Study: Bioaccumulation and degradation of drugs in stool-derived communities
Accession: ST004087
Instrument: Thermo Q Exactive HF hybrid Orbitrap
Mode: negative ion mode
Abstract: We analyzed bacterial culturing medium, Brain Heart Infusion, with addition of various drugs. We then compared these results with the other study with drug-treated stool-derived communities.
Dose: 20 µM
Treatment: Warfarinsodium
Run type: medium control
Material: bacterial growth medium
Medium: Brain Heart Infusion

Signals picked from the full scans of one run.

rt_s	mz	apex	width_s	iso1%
149	333.131	2.5e5	3	-
149	444.247	2.2e5	2	-
149	657.327	2.0e5	3	-
149	105.018	1.9e5	2	-
149	170.045	1.9e5	5	-
149	131.045	1.6e5	1	-
149	248.060	1.6e5	2	-
149	118.924	1.6e5	3	-
149	488.273	1.5e5	2	-
149	141.066	1.4e5	2	-
149	278.981	1.3e5	2	-
149	118.926	1.2e5	3	-
149	393.188	9.8e5	5	17
149	297.070	4.4e5	2	-
149	396.033	4.1e5	1	-
149	179.011	3.1e5	5	-
149	253.044	2.9e5	1	-
149	260.104	2.3e5	3	-
149	179.101	2.2e5	2	-
150	71.013	1.4e6	2	-
150	129.936	7.0e5	2	-
150	99.925	6.6e5	3	-
150	187.022	4.1e5	3	-
150	252.099	3.2e5	2	-
150	179.098	2.8e5	2	-
150	266.088	2.5e5	3	-
150	174.926	2.4e5	2	-
150	261.979	1.9e5	3	-
150	115.943	1.5e5	5	-
150	145.923	5.2e5	7	13
150	102.931	1.9e5	6	-
150	146.921	1.4e5	6	-
151	269.112	7.7e5	4	9
151	337.100	3.3e5	3	-
151	289.081	3.0e5	2	-
151	326.124	2.3e5	3	-
151	281.112	2.2e5	3	-
151	115.897	1.9e5	6	-
151	84.990	1.6e5	4	-
151	759.369	1.4e5	2	74
